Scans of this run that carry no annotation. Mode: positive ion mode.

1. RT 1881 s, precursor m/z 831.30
ProductMz rel. int.
  265.117        63
  285.081       100
  309.124        73
  329.148       100
  353.117        82
  397.167        38
  441.038        31
  485.158        33
  571.341        63
  611.269        30
  635.247        94
  699.528        31
  743.423        60
  787.212        87

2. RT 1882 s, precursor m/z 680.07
ProductMz rel. int.
  446.386        19
  617.986        12
  619.039        25
  619.970         8
  621.031        10
  623.255        32
  633.208        10
  640.473        19
  641.633        13
  648.169        10
  660.590        48
  661.408       100
  662.319        18
  678.395        32

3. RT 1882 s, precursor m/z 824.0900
ProductMz rel. int.
  520.293        29
  521.338        16
  522.388        17
  538.340        21
  545.558        16
  546.354        41
  549.466        19
  551.433        33
  591.197        24
  790.489       100
  791.505        68
  804.506        39
  805.411        73
  806.330        72

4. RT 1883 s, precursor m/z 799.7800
ProductMz rel. int.
  304.313         8
  478.397         9
  496.359         9
  522.420         8
  538.380        11
  539.444        12
  660.445         8
  762.661        24
  766.539        16
  767.552        13
  768.493         9
  780.542        27
  781.686        31
  782.510       100

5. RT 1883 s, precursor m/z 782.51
ProductMz rel. int.
  307.219        14
  476.448        91
  494.239        70
  496.548        22
  506.414        72
  522.659        19
  524.406       100
  540.279        18
  625.464        14
  627.135        22
  738.579        14
  763.592        19
  764.379        39
  770.135        33

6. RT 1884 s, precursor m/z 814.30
ProductMz rel. int.
  613.458         5
  618.999         7
  674.376         4
  729.344        12
  752.883         4
  753.520        18
  754.495        22
  755.468        16
  756.591         3
  776.609         7
  794.561        83
  795.527       100
  796.533       100
  797.606        13

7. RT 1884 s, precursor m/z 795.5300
ProductMz rel. int.
  476.473       100
  478.372        22
  490.356        35
  494.396        74
  504.288        30
  508.382        43
  518.109        32
  520.433        62
  522.253        40
  536.363        63
  537.301        28
  538.420        76
  776.386        61
  777.556        31

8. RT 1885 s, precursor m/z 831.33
ProductMz rel. int.
  264.954        59
  285.148        89
  309.141        79
  329.073        97
  353.104        54
  397.214        39
  441.219        33
  523.362        24
  529.253        37
  547.190        30
  635.294       100
  699.390        21
  743.351        62
  787.398        93

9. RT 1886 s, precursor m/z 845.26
ProductMz rel. int.
  265.165        32
  298.952        47
  309.234        44
  342.950        84
  352.994        35
  396.955        27
  441.100        42
  485.411        30
  635.306       100
  650.739        20
  739.373        21
  757.274        52
  801.394        48
  826.687        48

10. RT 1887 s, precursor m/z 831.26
ProductMz rel. int.
  265.069        51
  285.150        30
  309.124        32
  315.314        23
  329.219        62
  353.237        60
  396.995        25
  441.189        23
  485.140        21
  504.860        14
  571.364        76
  635.326       100
  743.339        27
  787.431        39

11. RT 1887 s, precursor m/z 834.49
ProductMz rel. int.
  265.115         5
  271.193         6
  309.202         4
  315.179         6
  353.197         4
  397.215         4
  441.163         3
  546.380         5
  547.354         3
  573.466         5
  635.241        11
  773.301         5
  816.725        11
  817.342       100

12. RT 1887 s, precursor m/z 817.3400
ProductMz rel. int.
  265.074        57
  271.309        33
  309.118        46
  353.136        27
  397.202        33
  441.304        14
  447.352        18
  485.314        23
  529.294        13
  547.211        14
  635.351       100
  729.299        33
  773.233        36
  799.447        17

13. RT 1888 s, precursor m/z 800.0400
ProductMz rel. int.
  496.421        12
  520.309         8
  521.379         8
  522.484        17
  538.444        12
  599.481        14
  760.775         7
  762.867        23
  766.688        11
  767.649         9
  768.481        14
  780.539        17
  781.483        28
  782.466       100

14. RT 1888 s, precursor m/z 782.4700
ProductMz rel. int.
  278.205         8
  403.246        11
  462.458         9
  476.341       100
  494.405        43
  497.524         8
  506.344        36
  522.480        28
  524.338        84
  676.625         8
  686.991        10
  725.201         9
  748.637        12
  764.596        28

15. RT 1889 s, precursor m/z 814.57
ProductMz rel. int.
  729.523         3
  754.573         5
  755.571         3
  795.626        33
  796.585       100
  797.548        13

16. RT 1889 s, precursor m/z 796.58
ProductMz rel. int.
  303.279        39
  476.260        68
  477.491        16
  494.399        75
  504.576        14
  505.356        14
  509.426        11
  519.611        20
  520.322        65
  521.338        11
  538.348       100
  539.339        12
  777.417        21
  778.469        17

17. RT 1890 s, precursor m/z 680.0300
ProductMz rel. int.
  446.207        17
  619.157        25
  620.331        12
  622.736        13
  623.441        27
  634.729        19
  640.414        29
  641.475        16
  642.383        12
  643.341        14
  648.213        16
  660.845       100
  661.520        65
  662.515        30

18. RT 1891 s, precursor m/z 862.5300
ProductMz rel. int.
  265.125         3
  299.055         6
  309.171         4
  343.168        10
  353.222         6
  397.133         4
  441.109         5
  529.202         3
  635.293         7
  801.327         4
  844.753        16
  845.381       100
  846.381        17

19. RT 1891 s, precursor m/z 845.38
ProductMz rel. int.
  255.045        14
  265.189        28
  266.955        15
  299.165        37
  309.096        14
  343.050       100
  397.029        23
  547.262        40
  635.384        82
  651.369        14
  669.299        17
  757.371        29
  801.313        40
  826.662        58

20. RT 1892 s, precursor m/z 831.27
ProductMz rel. int.
  265.063        20
  285.128        49
  309.118        56
  329.063       100
  353.193        54
  397.275        21
  441.194        25
  570.424        28
  571.389        88
  635.325        75
  743.361        58
  787.348        82
  794.419        30
  812.547        21

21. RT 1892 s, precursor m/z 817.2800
ProductMz rel. int.
  265.141        22
  271.300        24
  309.096        67
  315.200        91
  353.124        48
  397.273        22
  441.120        34
  485.007        20
  528.978        26
  591.277        22
  635.304       100
  685.505        44
  729.489        23
  773.311        95

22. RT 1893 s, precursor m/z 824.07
ProductMz rel. int.
  520.345        18
  523.442        14
  538.305        13
  545.403        37
  546.376        88
  549.463        11
  551.429        25
  591.305        12
  623.485        12
  790.519        46
  791.481        30
  804.478        31
  805.279        78
  806.145       100

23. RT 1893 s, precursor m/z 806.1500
ProductMz rel. int.
  318.237         9
  545.382       100
  546.473        92
  622.645         6
  624.951         6
  637.146         8
  684.667         7
  726.197         7
  762.515        15
  769.889         7
  786.689        10
  787.417        16
  788.485        23
  789.292         6

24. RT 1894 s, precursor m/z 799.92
ProductMz rel. int.
  286.995        13
  521.518        14
  522.506        34
  538.276        14
  539.352        14
  599.405        38
  600.547        14
  762.763        25
  764.490        13
  766.609        19
  768.598        15
  780.468        43
  781.514        70
  782.503       100

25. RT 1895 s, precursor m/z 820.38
ProductMz rel. int.
  299.066         6
  521.152         9
  543.407        68
  546.988        13
  549.599         9
  571.563         6
  635.283        14
  759.281         6
  787.870        12
  788.511        29
  800.623        58
  801.481       100
  802.491        68
  803.233        89

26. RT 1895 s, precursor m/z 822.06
ProductMz rel. int.
  520.369         9
  523.615         8
  538.389         8
  543.598        29
  544.417        53
  549.431        15
  635.401        14
  681.691         8
  788.443        22
  789.541        16
  790.503        15
  802.532        35
  803.339       100
  804.226        93

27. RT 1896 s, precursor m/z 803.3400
ProductMz rel. int.
  313.329        15
  537.206        17
  543.324       100
  565.056        12
  575.543        15
  594.583        25
  608.249        16
  635.343        15
  715.409        14
  757.419        20
  766.691        34
  784.320        32
  785.443        14
  786.551        17

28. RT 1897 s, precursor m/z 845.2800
ProductMz rel. int.
  265.066        35
  299.127        70
  309.178        50
  343.045       100
  353.152        55
  397.138        40
  441.130        48
  485.220        39
  581.385        38
  635.227        73
  713.001        36
  757.270        34
  801.303        56
  826.722        82

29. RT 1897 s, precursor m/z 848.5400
ProductMz rel. int.
  265.133         4
  285.101         4
  309.173         5
  329.080         9
  353.239         6
  397.186         3
  441.155         3
  571.482        12
  635.315         7
  743.381         4
  815.602         3
  830.691        13
  831.343       100
  832.396        11

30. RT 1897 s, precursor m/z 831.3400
ProductMz rel. int.
  264.884        23
  285.149        27
  329.080        67
  397.345        39
  441.185        42
  567.370        24
  571.460        85
  610.900        21
  635.335       100
  743.371        22
  758.430        22
  787.457        39
  794.491        46
  812.404        23

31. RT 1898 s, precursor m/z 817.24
ProductMz rel. int.
  265.124        45
  271.101        47
  309.148        29
  315.150        91
  353.179        30
  441.328        28
  465.213        22
  485.103        14
  547.144        16
  553.385        14
  591.169        14
  635.370       100
  729.515        23
  773.262        73

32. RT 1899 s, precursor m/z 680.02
ProductMz rel. int.
  428.398        11
  446.417        17
  468.422        10
  605.330        14
  619.127        18
  623.223        39
  640.381        20
  641.483        11
  642.432        11
  648.160        12
  660.469        26
  661.281       100
  662.279        30
  663.346        11

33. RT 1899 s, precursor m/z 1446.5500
ProductMz rel. int.
  879.420        26
 1057.546        40
 1369.203        29
 1375.994        28
 1382.416        26
 1400.090        55
 1405.498        62
 1407.205        87
 1412.285        36
 1413.844       100
 1423.088        68
 1426.480        62
 1427.621        40
 1429.167        51

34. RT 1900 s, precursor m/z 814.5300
ProductMz rel. int.
  754.471         4
  795.664        30
  796.546       100
  797.526        22

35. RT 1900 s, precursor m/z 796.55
ProductMz rel. int.
  275.320        17
  303.193        60
  373.353         9
  417.296         9
  476.298        68
  477.470        12
  494.318        80
  495.306        12
  505.330         9
  520.253        59
  521.415        10
  538.305       100
  539.464        19
  777.543        12

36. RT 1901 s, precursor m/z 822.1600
ProductMz rel. int.
  502.414         5
  520.382         8
  543.581        20
  544.438        69
  549.493        10
  551.517         5
  635.242        12
  788.440        16
  789.504        19
  790.576        14
  802.691        17
  803.345        78
  804.165       100
  805.375        11

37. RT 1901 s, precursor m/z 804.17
ProductMz rel. int.
  265.270         7
  300.994         9
  313.192         9
  353.124         7
  485.010        10
  543.450        46
  544.369       100
  627.723        10
  635.293        17
  664.390         7
  725.673         7
  759.400         7
  766.563        11
  785.643         8

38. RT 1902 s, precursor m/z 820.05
ProductMz rel. int.
  265.256         7
  309.077         9
  521.445         7
  547.337         7
  549.350         9
  571.449        10
  635.391        19
  761.407         7
  783.412         7
  788.596        24
  800.519        89
  801.422       100
  802.474        56
  803.362        61

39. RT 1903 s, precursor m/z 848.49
ProductMz rel. int.
  265.080         3
  285.140         4
  309.115         4
  329.027         8
  485.264         4
  528.917         3
  571.489         9
  635.312         8
  647.381         8
  648.483         4
  787.352         4
  830.704        15
  831.331       100
  832.293        12

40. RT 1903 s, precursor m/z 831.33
ProductMz rel. int.
  265.076        29
  284.958        33
  329.016        61
  352.991        30
  397.238        30
  441.202        28
  485.279        31
  571.368        42
  635.105        72
  699.419        39
  743.275        40
  787.494       100
  794.552        41
  812.393        30

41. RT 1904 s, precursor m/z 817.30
ProductMz rel. int.
  265.206        30
  271.080        55
  308.967        55
  311.291        15
  315.052       100
  353.009        35
  397.277        25
  441.076        16
  485.083        36
  491.295        28
  509.499        26
  547.564        17
  635.335        58
  773.320        59

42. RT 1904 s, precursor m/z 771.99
ProductMz rel. int.
  538.332         6
  726.065         3
  739.545         4
  740.523         4
  742.933         6
  752.562        10
  753.746        11
  754.500       100

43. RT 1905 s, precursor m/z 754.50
ProductMz rel. int.
  222.182        10
  345.080        21
  448.385        63
  450.171        10
  466.412        86
  468.523        16
  494.461        12
  496.388        16
  504.417        20
  506.290        78
  524.403       100
  606.291        20
  726.817        12
  736.555        21

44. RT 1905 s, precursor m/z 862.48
ProductMz rel. int.
  265.066         4
  299.069         6
  309.103         6
  343.017         9
  353.114         5
  397.158         4
  563.290         4
  635.318         6
  661.304         5
  663.542         4
  801.462         5
  844.694        15
  845.363       100
  846.381        15

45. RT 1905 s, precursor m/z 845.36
ProductMz rel. int.
  265.105        33
  299.102        41
  309.149        40
  343.167        58
  353.203        47
  397.127        32
  485.267        23
  581.269        23
  635.371        96
  713.307        23
  757.431        39
  801.286        58
  826.419       100
  827.365        24

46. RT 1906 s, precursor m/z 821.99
ProductMz rel. int.
  265.104         4
  301.071         4
  309.153         3
  543.403        38
  544.446        32
  549.502         5
  635.251         8
  759.321         6
  788.497        28
  789.517        13
  802.512        34
  803.331       100
  804.331        39
  805.416         4

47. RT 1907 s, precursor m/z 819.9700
ProductMz rel. int.
  301.171        12
  309.163        10
  571.484        14
  573.351         8
  635.259        20
  679.686        10
  715.346         8
  759.326         9
  787.846        11
  788.642        25
  800.513        93
  801.481       100
  802.633        73
  803.404        92

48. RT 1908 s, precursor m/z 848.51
ProductMz rel. int.
  265.127         5
  286.997         5
  329.065        10
  353.211         4
  397.144         4
  485.258         5
  571.445         9
  635.377         5
  647.341        18
  648.497         7
  829.566         8
  830.728        25
  831.375       100
  832.341         8

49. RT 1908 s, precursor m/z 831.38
ProductMz rel. int.
  265.131        39
  285.169        35
  309.154        34
  329.163        75
  353.327        41
  397.250        43
  441.052        30
  479.402        29
  547.134        25
  635.157        87
  743.205       100
  787.313        52
  794.422        58
  812.567        54

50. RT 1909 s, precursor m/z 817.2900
ProductMz rel. int.
  265.080        23
  271.111        49
  309.069        38
  315.143        43
  353.120        45
  396.865        16
  441.048        23
  503.468        14
  528.899        14
  579.163        18
  635.288       100
  667.087        18
  729.328        24
  773.352        58

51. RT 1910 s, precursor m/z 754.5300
ProductMz rel. int.
  289.345         9
  448.256        51
  466.221        74
  468.132        22
  504.301        24
  506.323        41
  522.260        18
  524.381       100
  539.444         7
  626.246         6
  648.532         6
  670.502         9
  735.149         8
  736.391        23

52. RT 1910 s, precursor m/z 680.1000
ProductMz rel. int.
  446.273        12
  619.083        30
  620.077        24
  621.141        13
  622.865        29
  624.195        12
  629.192        12
  640.492        18
  642.404        15
  647.222        13
  648.138        14
  661.145       100
  662.338        47
  663.409        21

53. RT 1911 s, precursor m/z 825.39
ProductMz rel. int.
  283.044        34
  543.430         5
  546.499         8
  547.461        36
  551.518         9
  565.365        26
  566.476         7
  623.464        22
  624.591        13
  625.506        21
  794.523       100
  806.533        22
  807.223        34
  823.623         4

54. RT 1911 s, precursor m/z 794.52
ProductMz rel. int.
  235.994         3
  249.009         5
  466.320        50
  484.316        71
  528.384       100
  546.414        83
  618.431         3
  698.636         5
  710.337         3

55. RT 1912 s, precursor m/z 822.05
ProductMz rel. int.
  309.054         3
  353.105         4
  397.098         3
  543.390        15
  544.389        18
  635.298         6
  759.415         5
  788.515        18
  789.495         8
  802.339         9
  803.280       100
  804.334        33
  805.405         4

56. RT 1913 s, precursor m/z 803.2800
ProductMz rel. int.
  265.143        15
  285.233        23
  301.140        31
  309.169        10
  313.378        10
  353.265        11
  543.392       100
  547.398        10
  609.075        17
  635.320        30
  652.963        10
  759.333        29
  766.534        11
  785.470        11

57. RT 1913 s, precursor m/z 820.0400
ProductMz rel. int.
  257.174         5
  301.092         8
  353.132         6
  397.241         6
  571.501         9
  573.410         6
  635.273        13
  715.325         7
  759.547         6
  788.587        17
  800.577        47
  801.487        48
  802.611        47
  803.357       100

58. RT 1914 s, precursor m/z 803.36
ProductMz rel. int.
  265.146        57
  300.996        52
  353.134        93
  433.437        36
  451.433        38
  485.266        36
  541.621        54
  543.343        78
  565.373        38
  573.248        34
  591.270        33
  635.328       100
  715.395        57
  766.456        41

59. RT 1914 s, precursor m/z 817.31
ProductMz rel. int.
  265.052        42
  271.205        57
  309.194        56
  311.179        29
  315.033        42
  353.067        39
  397.177        42
  441.126        44
  591.153        29
  623.215        32
  635.345       100
  729.266        26
  773.348        57
  798.629        27

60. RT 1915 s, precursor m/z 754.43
ProductMz rel. int.
  403.149        11
  448.355        87
  449.948        45
  466.251        66
  468.301        26
  504.357        40
  506.371        86
  522.360        10
  524.463       100
  577.194        12
  591.165         9
  658.393        17
  677.307        10
  709.084        14

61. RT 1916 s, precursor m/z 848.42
ProductMz rel. int.
  285.105         6
  286.989         9
  309.155         8
  329.211        11
  361.391        15
  571.520         7
  635.334        11
  647.380        53
  648.531        18
  649.460         6
  828.507        11
  829.464        19
  830.804        35
  831.413       100

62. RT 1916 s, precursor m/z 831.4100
ProductMz rel. int.
  265.079        32
  285.164        34
  309.133        30
  329.075        55
  353.128        31
  397.213        47
  441.294        38
  571.493        44
  635.136       100
  699.594        28
  743.450        39
  787.392        98
  794.424        61
  812.571        49

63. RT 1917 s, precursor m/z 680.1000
ProductMz rel. int.
  390.376        13
  446.352        19
  485.005        18
  506.421        18
  618.545        22
  619.174        30
  622.659        20
  623.271        39
  624.303        16
  640.383        13
  648.965        13
  660.587        38
  661.397       100
  662.425        68

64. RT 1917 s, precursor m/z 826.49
ProductMz rel. int.
  282.948        28
  528.333         7
  546.404         4
  548.484         5
  551.435         5
  565.349        13
  566.361         5
  625.448        19
  626.462         6
  627.527         3
  794.476       100
  795.461        48
  807.588         5
  808.393         7

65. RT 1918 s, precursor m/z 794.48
ProductMz rel. int.
  248.997         7
  466.230        57
  467.223        11
  484.266        87
  485.242        23
  528.303       100
  529.333        27
  546.311        94
  547.317        26
  618.670         4

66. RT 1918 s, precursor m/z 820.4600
ProductMz rel. int.
  257.140         4
  265.125         3
  301.160         4
  309.103         4
  353.186         4
  543.357        67
  571.411         4
  635.315         5
  788.497        16
  800.459         9
  801.319        12
  802.514        29
  803.277       100
  804.326         4

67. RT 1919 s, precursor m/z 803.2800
ProductMz rel. int.
  257.219        11
  265.200        10
  301.262        22
  309.054        30
  353.220        16
  481.494         9
  543.349       100
  547.480         9
  635.329        21
  715.328        10
  759.246        24
  766.588        10
  784.399        12
  785.298        14

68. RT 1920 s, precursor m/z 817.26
ProductMz rel. int.
  265.120        58
  271.130        42
  309.133        31
  315.054       100
  353.090        43
  355.250        20
  397.117        25
  441.174        40
  579.127        16
  591.083        18
  635.384        92
  685.135        27
  729.225        55
  773.272        59

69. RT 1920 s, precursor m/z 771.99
ProductMz rel. int.
  450.443         6
  468.289         4
  484.260         3
  520.343         5
  522.579         7
  538.313         4
  735.501         4
  739.432         4
  740.482         4
  742.900         4
  751.875         5
  752.512        13
  753.723        18
  754.506       100

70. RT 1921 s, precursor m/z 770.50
ProductMz rel. int.
  249.153         5
  466.288        45
  467.330        11
  484.274       100
  485.290        19
  504.346        86
  505.335        18
  522.407        74
  523.377        18

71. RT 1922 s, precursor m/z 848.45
ProductMz rel. int.
  285.115         7
  329.003         8
  361.242        27
  362.204         7
  571.409         9
  635.270        10
  647.439       100
  648.457        38
  649.528        15
  828.605         8
  829.477        26
  830.737        42
  831.409        98
  832.355         7

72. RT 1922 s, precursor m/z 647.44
ProductMz rel. int.
  185.044         4
  189.028         4
  199.147         3
  201.081         5
  203.099        12
  221.172         3
  267.237         5
  269.213        28
  287.327         4
  307.290         3
  359.347         7
  361.283       100
  362.359        15
  565.586         3

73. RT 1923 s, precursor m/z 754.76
ProductMz rel. int.
  476.344        60
  477.383        43
  478.381        38
  494.319       100
  495.365        87
  496.406        60
  497.524        20
  522.387        25
  667.287        27
  721.397        40
  722.538        84
  723.467        24
  735.400        25
  736.435        53

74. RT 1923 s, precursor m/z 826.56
ProductMz rel. int.
  282.974        11
  528.374         6
  565.407         6
  625.490        17
  626.455         6
  627.457         6
  794.461       100
  795.454        48
  808.334         4

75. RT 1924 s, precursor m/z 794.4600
ProductMz rel. int.
  249.044         5
  388.260         4
  466.252        57
  467.199        22
  484.354        85
  485.389        21
  528.390       100
  529.381        26
  546.369        87
  547.341        30
  658.434         5

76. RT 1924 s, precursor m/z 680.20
ProductMz rel. int.
  390.324        16
  420.386        14
  446.371        13
  524.361        14
  567.262        12
  619.150        19
  619.979        13
  623.199        38
  624.304        21
  648.314        14
  660.612        32
  661.425       100
  662.428        45
  663.395        22

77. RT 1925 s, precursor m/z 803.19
ProductMz rel. int.
  257.207        11
  265.021        11
  301.219        16
  309.120        21
  353.190        21
  397.044        16
  441.226        10
  484.722        11
  543.460       100
  715.222        14
  759.418        13
  766.665        16
  784.332        12
  785.483        10

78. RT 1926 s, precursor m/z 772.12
ProductMz rel. int.
  484.259         8
  495.343         7
  504.170         7
  538.395         6
  539.533         5
  571.425        10
  725.733         6
  738.896         4
  739.604         5
  740.536         8
  752.415        11
  753.626        16
  754.520       100
  755.471         9

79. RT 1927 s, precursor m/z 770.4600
ProductMz rel. int.
  249.168         5
  401.402         4
  466.228        45
  467.340        11
  484.262       100
  485.325        19
  504.332        84
  505.447        20
  522.334        67
  523.465        19

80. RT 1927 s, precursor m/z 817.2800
ProductMz rel. int.
  264.967        42
  271.185        57
  309.164        53
  314.986       100
  399.390        29
  441.140        33
  485.142        33
  553.194        26
  635.222        81
  685.381        28
  729.372        46
  773.279        84
  798.699        35
  799.352        29

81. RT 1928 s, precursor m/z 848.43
ProductMz rel. int.
  269.249         6
  286.991         4
  329.003         4
  361.255        26
  646.596         9
  647.453       100
  648.471        36
  649.438         6
  745.356         5
  785.584         7
  828.430        11
  829.471        20
  830.667        19
  831.362        52

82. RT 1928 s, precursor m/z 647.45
ProductMz rel. int.
  192.844         4
  203.108        18
  225.153         3
  269.198        28
  325.226         3
  361.222       100
  362.411        14

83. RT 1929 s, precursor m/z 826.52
ProductMz rel. int.
  283.072         6
  528.370         7
  625.531        14
  626.544         5
  794.446       100
  795.478        47

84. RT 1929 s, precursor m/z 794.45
ProductMz rel. int.
  249.176         6
  466.312        57
  467.260         9
  484.297        71
  485.258        17
  525.488         5
  528.399       100
  529.483        31
  546.356        84
  547.457        19
  618.442         3
  658.363         4

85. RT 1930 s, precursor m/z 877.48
ProductMz rel. int.
  367.380         4
  389.319         3
  576.690         4
  577.564        18
  578.579         7
  603.597         8
  675.471        28
  676.709        22
  677.493       100
  678.505        31
  814.474         5
  858.798         7
  859.722         6
  860.547         4

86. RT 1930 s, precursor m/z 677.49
ProductMz rel. int.
  201.002         9
  223.164        12
  225.056        22
  227.173        10
  239.249        12
  247.085        10
  251.224        16
  293.315        37
  294.251        12
  339.336        16
  367.345       100
  368.400         9
  389.333        20
  390.433        40

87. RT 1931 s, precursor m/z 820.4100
ProductMz rel. int.
  257.162         5
  265.113         6
  301.149         7
  309.165         6
  353.121         4
  543.392        29
  571.369         8
  572.469         4
  635.242         6
  788.505         6
  800.494         8
  801.471        14
  802.673        21
  803.316       100

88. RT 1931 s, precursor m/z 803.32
ProductMz rel. int.
  265.193        15
  301.118        33
  309.079        38
  353.177        48
  397.198        14
  441.236        14
  485.116        21
  542.330        13
  543.463       100
  635.205        21
  715.397        21
  759.403        27
  770.724        14
  784.470        19

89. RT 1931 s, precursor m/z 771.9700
ProductMz rel. int.
  466.451        12
  467.310        11
  484.309        25
  485.260        10
  504.364        19
  505.313        13
  522.299        17
  523.425        10
  571.390        17
  738.555        13
  742.860        11
  752.501        23
  753.441        30
  754.501       100

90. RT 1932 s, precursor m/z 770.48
ProductMz rel. int.
  249.174         4
  466.269        38
  467.267         8
  484.298       100
  485.280        24
  503.751         5
  504.356        76
  505.426        20
  522.363        70
  523.410        22

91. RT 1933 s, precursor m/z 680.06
ProductMz rel. int.
  390.285         8
  391.221        11
  446.360        12
  506.240        17
  524.402        14
  548.403        17
  549.438        12
  618.972        26
  620.273        12
  623.324        26
  648.269         8
  660.615        21
  661.408       100
  662.468        36

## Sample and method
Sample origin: Ostreococcus marinus
Instrument: LTQ XL
Preparation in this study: Total lipid extracts of phytoplankton cultures analysed by LC-MS on an LTQ XL in positive ion mode.
Study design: Total lipid extracts of five marine eukaryotic phytoplankton cultures were profiled by intact polar lipid mass spectrometry in positive mode. The design compares lipid profiles across different phytoplankton species, with one Pelagomonas culture grown without iron.
Extract: total lipid extract
Method: LTQ XL, positive mode
Data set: Eukaryotic marine phytoplankton cultures total lipid extracts positive mode
